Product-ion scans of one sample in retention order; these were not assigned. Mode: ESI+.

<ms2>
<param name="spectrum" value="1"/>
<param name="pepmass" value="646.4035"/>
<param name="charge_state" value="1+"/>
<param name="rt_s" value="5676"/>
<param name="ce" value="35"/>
<mz>213.093 215.259 249.244 267.277 269.260 297.079 305.262 307.384 313.323 323.320 339.289 341.355 359.229 377.307 395.303 397.348 414.800 415.433 433.344 434.305 501.400 553.437 571.453 591.490 609.466 610.514 627.503 628.559</mz>
<intensity>8 8 8 9 23 12 8 16 8 22 14 37 23 10 25 8 8 18 48 12 17 7 15 14 77 14 100 30</intensity>
</ms2>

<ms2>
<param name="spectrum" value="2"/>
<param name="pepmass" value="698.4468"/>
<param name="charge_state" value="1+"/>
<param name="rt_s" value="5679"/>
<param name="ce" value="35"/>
<mz>319.671 323.316 369.324 387.705 388.315 401.309 417.425 447.252 463.450 479.418 483.502 484.357 490.707 501.390 570.679 579.524 585.656 634.591 639.484 642.324 643.716 645.432 661.912 662.855 663.530 679.442 680.109 680.713</mz>
<intensity>5 4 5 13 9 5 5 6 7 5 12 5 12 100 6 5 5 5 9 8 5 37 7 9 12 41 5 19</intensity>
</ms2>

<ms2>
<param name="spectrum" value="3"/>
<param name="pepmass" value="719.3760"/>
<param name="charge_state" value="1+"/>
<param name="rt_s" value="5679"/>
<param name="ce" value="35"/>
<mz>318.093 323.263 333.392 353.438 379.052 387.452 388.114 406.448 421.334 443.515 469.267 471.760 507.308 513.429 518.083 529.468 538.381 549.446 557.317 584.647 608.769 631.275 643.508 658.459 661.378 682.644 700.517 701.416</mz>
<intensity>3 9 4 6 4 4 5 4 6 4 39 3 100 6 5 5 3 4 5 9 6 4 3 8 5 10 13 20</intensity>
</ms2>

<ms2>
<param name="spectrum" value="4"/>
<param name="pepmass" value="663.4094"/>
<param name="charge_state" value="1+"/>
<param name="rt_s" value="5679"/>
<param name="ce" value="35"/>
<mz>255.224 267.135 269.176 305.264 321.283 337.157 339.321 341.300 347.929 359.238 385.300 409.427 411.377 413.451 416.769 491.311 499.464 501.480 553.490 555.759 587.527 603.532 607.451 609.619 615.820 627.486 635.470 645.264</mz>
<intensity>9 43 19 17 9 12 14 13 10 15 12 12 19 12 9 18 10 66 10 10 20 21 26 24 10 33 11 100</intensity>
</ms2>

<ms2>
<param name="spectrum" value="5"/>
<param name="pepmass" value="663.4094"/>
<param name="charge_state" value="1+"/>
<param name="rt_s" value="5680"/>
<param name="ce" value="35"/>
<mz>215.191 225.088 267.206 269.062 287.360 307.274 309.315 310.282 341.330 367.245 413.370 423.324 431.431 461.396 500.425 501.372 502.456 519.497 520.639 605.622 607.357 609.634 610.624 618.533 627.510 628.620 645.581 646.528</mz>
<intensity>11 12 31 15 17 20 22 10 12 12 21 11 16 10 10 40 40 18 12 20 21 13 15 13 31 25 100 70</intensity>
</ms2>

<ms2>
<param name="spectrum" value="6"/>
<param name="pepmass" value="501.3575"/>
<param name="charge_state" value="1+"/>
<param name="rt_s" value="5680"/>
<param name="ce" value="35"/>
<mz>149.130 159.110 173.124 177.141 195.102 197.126 213.153 215.211 251.227 253.260 269.200 289.337 297.325 311.248 325.195 329.377 389.322 391.420 399.415 403.397 409.381 417.426 427.465 445.420 447.341 457.453 465.458 483.457</mz>
<intensity>10 11 7 5 29 6 7 13 6 6 19 6 6 5 6 5 6 38 6 8 82 5 23 12 5 5 16 100</intensity>
</ms2>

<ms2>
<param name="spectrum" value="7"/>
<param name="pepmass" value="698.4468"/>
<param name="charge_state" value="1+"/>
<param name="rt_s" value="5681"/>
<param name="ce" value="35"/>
<mz>206.099 279.157 368.386 375.658 391.255 447.228 465.212 483.526 487.482 499.486 501.384 519.600 524.279 527.645 555.677 569.356 576.870 603.654 613.457 614.126 625.707 628.532 645.672 651.326 661.389 663.241 679.664 680.811</mz>
<intensity>6 5 6 7 7 5 5 13 13 5 100 8 5 11 5 5 5 7 6 8 5 5 28 6 6 20 42 7</intensity>
</ms2>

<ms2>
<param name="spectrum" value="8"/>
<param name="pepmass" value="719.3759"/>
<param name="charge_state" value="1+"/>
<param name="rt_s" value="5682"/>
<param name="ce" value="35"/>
<mz>278.923 365.245 367.761 369.110 395.475 405.396 411.452 419.336 435.042 469.240 487.502 504.364 507.278 525.530 557.426 574.289 583.451 584.273 591.680 614.543 622.386 628.594 647.676 659.389 665.333 682.199 700.585 701.643</mz>
<intensity>4 9 8 6 5 10 4 5 7 38 9 8 100 4 7 6 7 14 4 4 8 11 5 21 7 10 12 22</intensity>
</ms2>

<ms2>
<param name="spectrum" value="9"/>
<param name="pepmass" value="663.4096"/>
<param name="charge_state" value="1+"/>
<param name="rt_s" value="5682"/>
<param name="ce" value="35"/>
<mz>267.298 269.025 314.782 323.330 339.336 341.277 359.413 407.402 411.230 413.284 415.489 427.357 433.297 445.222 495.481 497.794 501.349 519.448 542.797 547.313 571.677 587.373 603.290 607.308 616.941 617.769 627.465 645.382</mz>
<intensity>36 20 21 12 13 11 16 10 21 29 19 9 9 20 11 11 33 20 9 16 10 17 10 36 12 16 26 100</intensity>
</ms2>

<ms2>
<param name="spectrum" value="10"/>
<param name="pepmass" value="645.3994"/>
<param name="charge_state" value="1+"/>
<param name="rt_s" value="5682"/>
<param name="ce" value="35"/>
<mz>195.150 211.139 215.120 261.246 267.171 269.251 307.318 323.220 339.237 341.263 359.322 377.273 395.312 396.361 397.327 415.374 433.278 434.354 501.534 517.617 553.449 571.418 581.514 591.471 609.480 610.497 627.423 628.555</mz>
<intensity>7 8 8 6 10 25 13 19 23 26 20 8 23 9 8 24 47 10 16 8 8 11 6 13 50 29 100 41</intensity>
</ms2>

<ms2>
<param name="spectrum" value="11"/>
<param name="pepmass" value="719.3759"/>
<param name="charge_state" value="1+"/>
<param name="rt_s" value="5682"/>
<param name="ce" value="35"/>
<mz>303.178 349.065 433.221 449.238 453.515 469.146 470.246 471.387 491.476 507.288 508.284 509.309 512.659 563.466 621.462 625.808 632.861 639.739 659.075 660.735 661.529 664.125 675.593 677.967 689.334 703.071 703.692 705.386</mz>
<intensity>3 2 4 4 5 7 5 17 39 25 43 20 3 2 2 2 2 4 3 3 3 6 4 3 3 42 100 2</intensity>
</ms2>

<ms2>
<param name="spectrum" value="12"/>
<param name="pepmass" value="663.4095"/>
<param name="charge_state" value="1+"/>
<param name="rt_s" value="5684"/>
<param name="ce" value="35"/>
<mz>213.267 235.177 268.978 305.341 307.324 309.330 335.190 341.230 344.860 359.311 395.313 411.391 415.312 433.383 491.551 501.475 517.501 519.435 547.634 601.622 603.504 607.568 617.246 619.505 627.655 631.417 644.716 645.497</mz>
<intensity>20 13 17 19 13 18 20 16 12 14 13 20 21 16 12 73 21 53 15 23 12 20 21 11 51 21 21 100</intensity>
</ms2>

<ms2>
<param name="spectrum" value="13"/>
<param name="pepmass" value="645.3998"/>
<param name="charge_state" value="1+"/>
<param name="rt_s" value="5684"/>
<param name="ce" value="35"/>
<mz>213.183 215.088 243.199 245.227 255.147 263.221 269.228 307.231 313.275 323.245 339.365 341.255 342.367 359.227 377.294 395.397 397.372 415.283 433.349 434.487 499.440 501.484 571.363 585.541 609.506 610.502 627.478 628.540</mz>
<intensity>10 7 7 7 7 7 29 11 8 13 15 28 8 22 13 23 7 22 37 8 7 11 13 8 45 21 100 33</intensity>
</ms2>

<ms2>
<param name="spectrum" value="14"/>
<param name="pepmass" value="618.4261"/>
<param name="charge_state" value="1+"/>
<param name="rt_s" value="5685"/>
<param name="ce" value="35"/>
<mz>195.060 206.949 221.213 223.211 225.188 255.273 271.130 291.224 317.192 321.372 365.404 377.321 391.435 409.394 431.373 432.441 525.521 526.356 556.986 559.543 560.508 563.294 573.094 575.498 581.558 582.370 599.538 600.500</mz>
<intensity>5 6 8 7 7 5 5 6 5 4 5 6 6 6 19 5 12 5 5 19 5 7 6 5 20 20 100 36</intensity>
</ms2>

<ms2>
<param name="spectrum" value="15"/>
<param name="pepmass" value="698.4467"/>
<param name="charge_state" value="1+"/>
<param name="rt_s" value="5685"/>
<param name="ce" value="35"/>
<mz>233.203 238.948 260.066 307.352 399.371 406.045 435.347 448.354 465.887 467.349 469.384 484.138 487.209 490.400 501.353 502.505 517.241 527.385 573.543 612.799 614.496 646.388 655.297 657.735 664.066 669.759 681.636 682.648</mz>
<intensity>11 11 10 11 11 9 16 11 13 15 25 17 23 10 26 100 13 10 15 9 10 64 20 11 36 12 43 20</intensity>
</ms2>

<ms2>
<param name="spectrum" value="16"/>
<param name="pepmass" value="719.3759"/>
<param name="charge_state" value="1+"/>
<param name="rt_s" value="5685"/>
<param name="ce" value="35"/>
<mz>375.437 410.416 415.039 425.273 453.319 469.363 470.251 471.429 491.367 507.293 508.276 509.284 552.858 562.876 565.392 578.197 591.646 594.083 659.341 660.520 661.837 663.786 675.446 677.280 678.477 702.462 703.556 706.512</mz>
<intensity>3 4 4 3 5 12 11 19 43 32 47 30 3 4 3 3 7 3 3 6 3 6 8 4 5 14 100 4</intensity>
</ms2>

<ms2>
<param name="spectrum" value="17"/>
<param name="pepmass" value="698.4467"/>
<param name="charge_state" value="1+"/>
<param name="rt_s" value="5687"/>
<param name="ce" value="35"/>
<mz>259.070 349.237 389.378 409.463 425.423 427.194 439.145 483.467 501.469 502.505 524.487 527.479 529.557 537.495 557.540 572.628 596.344 609.570 611.654 627.346 641.098 645.483 646.455 652.999 662.912 663.598 681.125 681.734</mz>
<intensity>3 4 5 4 3 4 4 9 100 33 3 5 4 4 5 5 5 4 3 10 4 76 19 3 9 9 12 16</intensity>
</ms2>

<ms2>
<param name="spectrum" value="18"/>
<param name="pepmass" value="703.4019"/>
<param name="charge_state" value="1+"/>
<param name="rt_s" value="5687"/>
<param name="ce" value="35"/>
<mz>453.330 491.369</mz>
<intensity>27 100</intensity>
</ms2>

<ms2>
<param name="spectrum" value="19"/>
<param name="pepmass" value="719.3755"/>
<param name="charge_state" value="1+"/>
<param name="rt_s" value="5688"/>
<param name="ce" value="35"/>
<mz>287.114 309.299 391.155 409.498 424.118 453.312 469.247 470.264 471.221 491.388 501.545 507.122 508.268 509.237 520.314 541.374 562.425 564.054 592.592 603.245 619.621 639.259 661.481 662.547 684.913 692.640 703.360 704.018</mz>
<intensity>3 3 2 2 3 4 7 14 10 28 2 19 44 12 2 2 2 2 3 3 3 3 3 2 4 3 100 2</intensity>
</ms2>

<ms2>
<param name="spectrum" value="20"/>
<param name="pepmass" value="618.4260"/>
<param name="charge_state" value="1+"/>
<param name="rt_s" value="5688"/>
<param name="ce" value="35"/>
<mz>181.092 207.190 209.171 221.119 223.199 233.166 259.219 260.893 299.187 300.164 317.307 331.182 355.360 357.294 365.350 377.286 391.367 409.240 431.441 524.684 525.524 559.582 560.653 573.094 581.542 582.485 599.482 600.551</mz>
<intensity>5 6 7 10 6 10 6 5 9 8 6 6 6 6 7 9 14 16 15 6 8 8 6 7 23 13 100 49</intensity>
</ms2>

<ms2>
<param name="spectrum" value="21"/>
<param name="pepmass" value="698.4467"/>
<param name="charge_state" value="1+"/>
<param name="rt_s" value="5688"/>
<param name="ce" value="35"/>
<mz>229.140 331.095 333.305 360.414 375.243 389.213 435.255 447.338 469.264 487.402 501.440 502.438 566.759 573.500 587.491 609.492 611.681 612.866 613.636 619.647 646.459 663.473 664.670 671.062 671.694 675.439 681.847 682.653</mz>
<intensity>15 31 55 18 16 20 26 23 27 18 46 100 15 17 23 17 59 18 28 25 95 35 44 17 40 18 55 67</intensity>
</ms2>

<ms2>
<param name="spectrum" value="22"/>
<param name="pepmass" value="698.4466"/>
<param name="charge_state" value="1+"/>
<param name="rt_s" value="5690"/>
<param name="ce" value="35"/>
<mz>307.291 389.078 399.318 421.447 427.277 429.397 445.657 450.537 481.479 483.472 501.372 502.460 517.990 519.434 550.388 573.234 601.613 613.654 614.563 627.469 639.567 645.496 646.532 653.877 662.596 663.323 664.545 681.470</mz>
<intensity>8 4 4 3 3 3 5 3 3 8 100 19 3 4 4 4 3 3 4 4 3 56 14 5 5 20 4 22</intensity>
</ms2>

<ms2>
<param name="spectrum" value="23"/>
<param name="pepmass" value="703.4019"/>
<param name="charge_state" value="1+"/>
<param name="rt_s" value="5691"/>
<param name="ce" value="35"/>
<mz>453.313 491.370</mz>
<intensity>28 100</intensity>
</ms2>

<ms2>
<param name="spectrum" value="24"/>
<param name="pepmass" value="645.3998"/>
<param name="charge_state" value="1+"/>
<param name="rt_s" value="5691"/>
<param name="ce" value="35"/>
<mz>213.218 225.200 233.145 239.196 249.196 267.093 269.154 273.200 285.267 287.295 305.308 307.256 323.265 339.260 341.320 359.340 377.385 395.323 397.300 415.306 433.334 501.498 571.455 585.463 591.513 597.426 609.474 627.426</mz>
<intensity>6 5 6 6 6 7 20 6 6 5 7 6 15 13 24 18 8 23 6 28 34 13 7 9 8 6 48 100</intensity>
</ms2>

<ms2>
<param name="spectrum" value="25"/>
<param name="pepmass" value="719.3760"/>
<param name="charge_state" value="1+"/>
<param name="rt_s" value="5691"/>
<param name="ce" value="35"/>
<mz>325.287 469.290 470.281 507.263 508.356 550.870 614.055 659.653 701.730 702.728 704.496</mz>
<intensity>2 35 5 100 23 2 2 3 12 3 3</intensity>
</ms2>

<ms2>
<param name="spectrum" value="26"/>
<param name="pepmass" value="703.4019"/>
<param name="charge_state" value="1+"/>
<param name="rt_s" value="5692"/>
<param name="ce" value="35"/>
<mz>453.298 454.399 491.382 492.361 686.648</mz>
<intensity>27 6 100 24 3</intensity>
</ms2>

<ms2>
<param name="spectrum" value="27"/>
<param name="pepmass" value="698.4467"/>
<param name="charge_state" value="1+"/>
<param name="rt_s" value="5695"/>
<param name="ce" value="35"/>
<mz>294.360 319.314 346.359 369.064 371.237 383.184 404.754 407.402 451.477 498.297 501.439 502.380 523.492 545.607 587.434 597.151 601.502 639.373 641.737 645.428 653.633 655.469 659.119 663.378 667.383 680.736 681.630 682.341</mz>
<intensity>5 5 9 5 7 5 6 7 6 6 100 11 7 4 5 6 5 9 5 86 5 6 4 24 6 13 20 7</intensity>
</ms2>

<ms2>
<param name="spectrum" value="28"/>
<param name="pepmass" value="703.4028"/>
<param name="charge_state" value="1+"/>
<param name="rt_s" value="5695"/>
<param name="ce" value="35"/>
<mz>453.302 491.396</mz>
<intensity>29 100</intensity>
</ms2>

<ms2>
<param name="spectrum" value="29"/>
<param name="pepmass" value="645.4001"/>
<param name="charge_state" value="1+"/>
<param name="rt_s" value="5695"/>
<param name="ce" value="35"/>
<mz>213.251 249.095 255.116 263.257 267.171 269.315 275.210 285.303 305.241 307.269 323.261 325.316 339.369 341.314 359.256 377.292 395.371 397.327 415.257 433.395 501.381 569.569 571.266 585.258 591.586 609.474 626.426 627.552</mz>
<intensity>6 5 5 6 9 14 6 7 6 10 14 6 16 28 20 5 25 6 32 34 14 7 12 6 9 71 6 100</intensity>
</ms2>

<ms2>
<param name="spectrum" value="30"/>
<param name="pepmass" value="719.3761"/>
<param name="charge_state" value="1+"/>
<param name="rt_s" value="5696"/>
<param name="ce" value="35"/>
<mz>340.216 351.131 375.276 442.351 469.251 470.290 475.229 507.268 508.406 529.435 548.711 563.513 565.139 581.317 603.711 621.397 659.626 692.598 701.544 702.624</mz>
<intensity>2 3 2 2 36 3 2 100 13 3 2 2 2 2 2 2 2 3 12 6</intensity>
</ms2>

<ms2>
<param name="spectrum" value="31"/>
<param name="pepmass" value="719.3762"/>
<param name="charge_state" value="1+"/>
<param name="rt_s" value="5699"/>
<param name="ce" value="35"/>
<mz>281.090 353.344 375.300 379.290 389.299 405.351 407.386 451.457 469.289 470.283 473.184 502.684 507.333 508.248 558.591 575.235 578.347 626.786 634.502 661.514 663.649 701.504 702.644</mz>
<intensity>3 3 3 3 3 3 4 3 38 5 3 2 100 12 4 2 2 2 3 3 3 8 5</intensity>
</ms2>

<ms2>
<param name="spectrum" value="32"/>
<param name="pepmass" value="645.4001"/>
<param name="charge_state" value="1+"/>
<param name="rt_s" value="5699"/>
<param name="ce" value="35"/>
<mz>195.194 235.145 253.285 267.187 269.222 305.149 307.266 323.209 325.327 339.314 341.287 359.279 377.374 395.288 397.335 415.255 433.375 499.395 501.508 555.492 557.361 559.330 571.470 585.388 591.544 599.441 609.467 627.420</mz>
<intensity>8 6 6 9 25 8 7 12 7 16 16 20 6 19 9 21 40 6 16 6 6 6 6 7 8 7 53 100</intensity>
</ms2>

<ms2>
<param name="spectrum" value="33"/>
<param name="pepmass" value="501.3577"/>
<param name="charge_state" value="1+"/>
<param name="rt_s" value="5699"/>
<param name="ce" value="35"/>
<mz>147.089 149.120 159.068 173.189 177.207 185.228 187.207 195.164 213.035 215.198 233.223 253.294 269.287 271.150 283.247 289.289 297.185 307.142 311.335 389.391 391.354 403.283 409.422 427.453 445.352 447.407 465.512 483.441</mz>
<intensity>6 9 23 8 7 7 7 28 8 13 6 7 15 9 8 8 6 5 7 9 41 7 99 31 15 9 13 100</intensity>
</ms2>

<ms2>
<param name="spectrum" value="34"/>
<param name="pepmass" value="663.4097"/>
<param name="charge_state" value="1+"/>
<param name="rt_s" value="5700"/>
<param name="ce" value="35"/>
<mz>232.872 267.325 269.259 280.190 287.358 307.344 309.277 310.363 411.405 413.342 491.571 501.325 502.514 517.701 519.223 551.335 576.563 604.404 605.837 607.365 608.501 616.740 618.158 627.602 628.399 644.528 645.646 646.543</mz>
<intensity>8 13 15 8 8 9 16 8 10 24 13 22 14 8 9 8 8 16 9 20 9 9 9 21 21 8 56 100</intensity>
</ms2>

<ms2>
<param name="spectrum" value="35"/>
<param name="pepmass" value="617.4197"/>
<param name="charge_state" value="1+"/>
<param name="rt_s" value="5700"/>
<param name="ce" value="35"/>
<mz>207.213 209.145 221.231 225.102 235.152 275.287 291.221 299.293 311.304 331.206 365.452 377.299 389.202 390.482 391.409 409.348 431.443 443.510 499.574 525.569 556.172 557.501 558.378 559.612 571.459 581.513 598.683 599.533</mz>
<intensity>5 6 9 4 6 5 4 5 5 4 6 7 4 5 6 6 16 5 6 4 5 6 5 20 4 11 45 100</intensity>
</ms2>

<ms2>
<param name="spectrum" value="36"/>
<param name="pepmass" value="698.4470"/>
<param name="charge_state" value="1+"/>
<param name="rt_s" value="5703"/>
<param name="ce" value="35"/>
<mz>194.906 245.146 259.206 291.131 333.269 347.417 360.021 370.250 395.393 427.139 447.368 461.021 466.328 483.157 501.454 510.523 538.381 541.754 594.014 628.934 645.553 654.443 662.912 666.342 671.771 679.720 680.714 683.636</mz>
<intensity>10 11 14 5 10 5 14 4 5 5 4 7 6 11 100 16 6 12 11 4 48 9 29 5 5 28 16 7</intensity>
</ms2>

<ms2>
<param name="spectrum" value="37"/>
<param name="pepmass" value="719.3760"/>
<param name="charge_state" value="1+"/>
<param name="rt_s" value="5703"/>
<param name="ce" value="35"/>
<mz>353.262 369.327 407.295 469.201 491.588 507.314 512.713 520.837 531.380 547.537 549.711 555.381 573.389 583.523 584.329 603.645 626.691 632.644 645.643 648.392 654.772 675.773 678.309 682.512 683.657 700.577 701.571 702.652</mz>
<intensity>4 6 5 53 7 100 4 4 4 4 6 5 6 4 5 4 8 4 5 5 7 5 4 10 4 21 9 16</intensity>
</ms2>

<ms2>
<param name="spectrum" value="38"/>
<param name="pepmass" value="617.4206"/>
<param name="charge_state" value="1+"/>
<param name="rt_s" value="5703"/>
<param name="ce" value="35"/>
<mz>209.080 221.178 223.237 225.139 233.248 235.256 249.197 263.197 331.358 351.173 365.362 373.392 377.335 379.331 391.213 413.316 431.435 443.469 445.490 455.351 499.373 524.431 525.578 557.499 559.479 581.571 598.428 599.478</mz>
<intensity>5 8 4 5 4 4 4 4 5 4 7 5 8 4 9 4 21 4 4 5 6 5 5 5 16 10 19 100</intensity>
</ms2>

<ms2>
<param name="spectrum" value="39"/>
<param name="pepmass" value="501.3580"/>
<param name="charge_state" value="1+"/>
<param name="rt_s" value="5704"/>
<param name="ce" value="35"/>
<mz>149.121 159.106 171.081 173.128 177.153 183.151 195.093 213.234 215.061 233.115 251.259 253.267 269.287 271.204 289.303 295.322 297.229 313.271 373.267 381.420 391.438 409.445 427.465 443.474 445.471 447.383 465.467 483.380</mz>
<intensity>13 16 5 5 9 6 23 5 12 6 4 10 16 10 10 4 6 5 5 5 38 83 25 4 20 6 6 100</intensity>
</ms2>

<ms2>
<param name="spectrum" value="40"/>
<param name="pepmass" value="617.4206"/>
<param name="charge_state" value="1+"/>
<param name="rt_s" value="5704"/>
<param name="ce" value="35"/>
<mz>221.158 225.164 233.209 235.030 247.236 273.206 289.277 299.176 311.348 331.402 335.314 355.377 365.348 377.289 391.284 409.343 431.362 432.431 499.488 523.454 525.593 559.590 560.608 573.401 581.487 582.547 599.503 600.530</mz>
<intensity>7 7 5 3 5 4 3 5 4 4 4 5 4 8 6 4 19 4 8 3 4 10 3 5 12 5 100 32</intensity>
</ms2>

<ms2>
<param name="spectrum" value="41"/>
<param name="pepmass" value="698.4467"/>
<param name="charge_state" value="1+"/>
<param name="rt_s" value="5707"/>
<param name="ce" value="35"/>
<mz>243.187 309.177 310.261 337.213 341.319 421.453 454.349 463.438 501.520 507.691 513.694 526.124 535.543 569.585 584.605 619.342 627.844 634.728 637.909 638.582 645.438 652.351 653.585 662.852 667.829 679.557 680.540 681.528</mz>
<intensity>8 7 6 6 5 8 10 9 100 5 8 5 6 6 7 6 12 9 8 9 52 12 6 10 7 16 40 7</intensity>
</ms2>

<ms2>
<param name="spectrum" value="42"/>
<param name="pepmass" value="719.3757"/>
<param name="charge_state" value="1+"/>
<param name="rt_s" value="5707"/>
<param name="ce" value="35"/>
<mz>258.312 283.048 299.274 303.272 378.372 382.401 385.180 404.933 465.385 468.200 469.248 489.262 507.358 520.536 525.175 539.632 556.551 561.633 577.622 582.145 584.530 589.186 625.802 626.645 638.644 673.601 700.531 701.601</mz>
<intensity>6 7 7 8 6 7 8 6 7 7 50 9 100 7 11 13 6 12 6 9 7 6 13 10 12 6 16 14</intensity>
</ms2>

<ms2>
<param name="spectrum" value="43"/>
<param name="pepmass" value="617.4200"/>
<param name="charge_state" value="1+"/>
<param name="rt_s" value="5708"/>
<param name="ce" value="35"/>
<mz>195.151 209.103 221.085 225.148 247.094 263.314 275.096 287.302 291.303 355.189 373.329 377.274 391.338 431.309 455.466 499.507 524.523 525.541 541.556 557.380 558.740 559.532 563.406 575.461 581.511 598.510 599.485 600.421</mz>
<intensity>4 5 10 6 5 6 4 4 4 4 4 9 6 27 4 7 4 7 5 4 4 16 4 4 13 20 100 3</intensity>
</ms2>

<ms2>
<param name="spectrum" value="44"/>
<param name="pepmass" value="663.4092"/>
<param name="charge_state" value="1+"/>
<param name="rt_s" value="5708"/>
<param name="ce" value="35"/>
<mz>221.278 267.253 287.331 315.315 369.422 411.251 417.404 427.370 490.812 495.479 501.572 513.467 519.352 533.450 545.347 561.266 562.495 563.687 571.264 575.654 605.643 607.397 617.401 618.483 619.845 627.565 644.783 645.570</mz>
<intensity>21 33 54 20 18 28 18 23 19 19 99 21 38 20 24 21 26 22 22 29 45 53 95 34 20 45 59 100</intensity>
</ms2>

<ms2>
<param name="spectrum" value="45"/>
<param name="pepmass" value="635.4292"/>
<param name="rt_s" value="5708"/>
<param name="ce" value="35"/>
<mz>264.956 291.257 297.065 309.188 317.232 335.161 349.303 353.155 491.239 492.430 573.271 575.506 598.599 599.526 616.728 617.407 618.411</mz>
<intensity>2 3 4 2 3 5 2 2 5 4 3 6 4 4 48 100 28</intensity>
</ms2>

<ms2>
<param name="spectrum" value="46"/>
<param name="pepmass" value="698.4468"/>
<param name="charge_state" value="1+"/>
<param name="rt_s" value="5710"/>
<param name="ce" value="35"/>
<mz>253.197 357.320 373.263 381.205 399.403 411.681 483.514 486.200 489.688 495.262 496.548 501.550 542.645 555.384 564.120 571.619 586.670 589.259 638.627 641.433 645.445 652.241 653.839 662.551 663.550 679.439 680.426 681.440</mz>
<intensity>11 8 6 8 8 7 10 7 8 11 6 100 6 6 7 8 9 7 9 9 67 8 7 8 6 16 34 15</intensity>
</ms2>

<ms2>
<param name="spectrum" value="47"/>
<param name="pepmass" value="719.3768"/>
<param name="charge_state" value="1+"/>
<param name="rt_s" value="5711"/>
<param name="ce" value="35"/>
<mz>275.265 404.419 439.476 469.312 506.764 507.380 522.976 549.308 560.351 564.312 569.624 581.493 584.566 589.330 601.639 604.690 615.524 619.226 626.619 634.781 644.976 647.180 658.837 659.684 673.673 700.183 700.926 701.703</mz>
<intensity>12 8 9 40 18 100 8 11 6 6 7 12 14 10 11 7 12 9 21 9 13 12 8 12 10 30 44 41</intensity>
</ms2>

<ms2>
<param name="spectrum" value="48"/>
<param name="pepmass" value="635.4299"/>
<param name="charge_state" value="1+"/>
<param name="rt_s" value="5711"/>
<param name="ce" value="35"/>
<mz>291.312 309.365 313.270 325.187 334.880 353.123 493.394 515.473 535.397 573.288 574.343 575.542 577.564 589.591 591.154 598.427 599.311 616.564 617.364 618.357</mz>
<intensity>4 2 2 3 3 2 2 2 3 3 2 3 3 3 3 3 4 21 100 24</intensity>
</ms2>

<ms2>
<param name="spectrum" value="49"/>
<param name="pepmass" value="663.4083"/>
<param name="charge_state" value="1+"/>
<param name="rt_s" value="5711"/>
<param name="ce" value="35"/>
<mz>267.317 291.221 309.338 359.163 368.800 395.310 411.854 413.348 491.577 495.561 501.477 517.378 519.390 541.269 551.219 559.399 587.516 601.548 602.559 604.642 607.430 609.580 617.387 619.405 627.479 631.522 644.625 645.639</mz>
<intensity>24 24 30 16 20 20 15 20 15 21 38 27 22 21 39 30 24 21 21 26 84 29 16 33 57 33 36 100</intensity>
</ms2>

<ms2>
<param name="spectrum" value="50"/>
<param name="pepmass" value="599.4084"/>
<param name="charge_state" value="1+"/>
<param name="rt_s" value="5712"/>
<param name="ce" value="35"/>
<mz>209.134 221.170 233.008 247.211 251.016 263.243 275.223 287.258 299.229 311.188 351.049 373.402 377.270 387.452 391.333 413.376 417.448 419.372 427.320 431.481 443.534 507.398 525.530 541.406 543.395 563.260 580.881 581.577</mz>
<intensity>12 60 13 10 9 10 10 11 14 13 9 14 13 11 31 17 10 21 13 21 12 81 11 17 13 20 45 100</intensity>
</ms2>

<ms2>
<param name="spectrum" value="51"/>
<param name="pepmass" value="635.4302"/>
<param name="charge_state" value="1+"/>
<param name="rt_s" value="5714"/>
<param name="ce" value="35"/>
<mz>207.059 220.996 335.212 353.389 408.473 423.224 431.234 453.715 461.367 485.428 491.319 492.504 493.425 525.464 529.426 547.391 573.520 575.134 576.819 577.775 585.314 589.386 598.563 599.470 616.525 617.372 618.424</mz>
<intensity>2 2 5 3 2 2 3 2 2 3 5 5 3 2 2 4 4 4 3 2 3 2 8 5 48 100 14</intensity>
</ms2>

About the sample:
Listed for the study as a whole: Petroselinum crispum, blank sample
MS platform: LTQ-FT (Thermo Fisher Scientific)
Sample: treatment: cultivation shelf grown, 15N labeled; tissue: shoot; cultivar: Paramount; organism: Petroselinum crispum
Data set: LC-MS analysis of parsley
